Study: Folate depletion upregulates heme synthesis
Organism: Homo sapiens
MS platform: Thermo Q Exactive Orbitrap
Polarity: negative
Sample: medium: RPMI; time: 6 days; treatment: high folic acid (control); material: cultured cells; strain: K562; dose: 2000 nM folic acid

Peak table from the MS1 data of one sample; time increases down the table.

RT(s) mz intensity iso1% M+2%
396 539.162 2.3e5 - -
396 209.057 2.3e5 - -
396 187.072 2.2e5 - -
396 223.046 2.2e5 - -
396 232.046 2.2e5 - -
396 277.056 2.1e5 - -
396 372.058 1.9e5 - -
396 295.009 1.8e5 - -
396 302.051 1.5e5 - -
396 141.030 1.5e5 - -
396 216.051 1.4e5 - -
396 391.051 1.4e5 - -
396 619.105 1.2e5 - -
396 259.093 1.1e5 - -
396 288.072 1.1e5 - -
396 200.056 1.1e5 - -
396 249.061 1.1e5 - -
396 677.064 1.1e5 - -
396 181.062 1.1e5 - -
396 291.060 1.0e5 - -
396 382.126 1.0e5 - -
396 171.030 1.0e5 - -
396 227.067 9.8e4 - -
396 301.068 9.8e4 - -
396 326.052 9.7e4 - -
397 331.078 8.0e5 10 -
397 226.036 2.0e5 - -
397 295.067 1.3e5 - -
397 231.051 1.0e5 - -
398 327.020 8.2e5 - -
398 203.020 8.2e5 - -
398 239.020 7.9e5 14 -
398 164.056 6.5e5 - -
398 169.025 5.8e5 - -
398 267.014 5.2e5 - -
398 173.009 5.2e5 - -
398 293.051 4.0e5 - -
398 116.035 3.5e5 - -
398 260.041 3.4e5 6 -
398 250.057 3.2e5 13 -
398 351.057 3.0e5 - -
398 220.046 2.6e5 - -
398 126.020 2.5e5 - -
398 217.035 2.4e5 - -
398 356.062 2.2e5 - -
398 144.030 2.2e5 - -
398 74.025 2.0e5 - -
398 563.090 2.0e5 14 -
398 326.879 1.6e5 - -
398 245.041 1.5e5 - -
398 112.004 1.4e5 - -
398 145.050 1.3e5 - -
398 258.061 1.3e5 - -
398 267.062 1.3e5 - -
398 297.073 1.3e5 - -
398 220.178 1.2e5 - -
398 344.062 1.2e5 - -
398 479.092 1.1e5 - -
398 251.077 1.1e5 - -
398 337.077 1.1e5 - -
398 313.068 1.0e5 - -
398 248.077 1.0e5 - -
398 240.063 1.0e5 - -
398 357.057 9.8e4 - -
398 537.049 9.1e4 - -
398 427.063 8.6e4 - -
398 282.062 8.5e4 - -
398 238.035 8.3e4 - -
398 300.036 8.3e4 - -
398 241.046 8.3e4 - -
398 318.047 8.1e4 - -
398 303.083 7.9e4 - -
399 389.072 1.2e5 - -
399 241.035 1.2e5 - -
400 337.044 6.6e5 20 -
400 125.036 4.9e5 - -
400 250.020 4.8e5 - -
400 119.035 3.0e5 - -
400 313.020 2.6e5 - -
400 413.036 2.1e5 - -
400 272.041 2.0e5 - -
400 174.041 1.8e5 - -
400 230.030 1.8e5 - -
400 299.041 1.7e5 - -
400 95.980 1.6e5 - -
400 349.041 1.5e5 - -
400 261.061 1.4e5 - -
400 262.056 1.3e5 - -
400 374.073 1.2e5 - -
400 276.036 1.1e5 - -
400 345.094 1.1e5 - -
400 359.062 9.6e4 - -
400 285.061 8.2e4 - -
401 271.046 2.6e5 - -
401 413.013 2.1e5 - -
402 98.001 7.5e5 - -
402 265.002 6.8e5 - -
402 199.025 5.5e5 - -
402 142.998 5.4e5 - -
402 342.046 4.9e5 - -
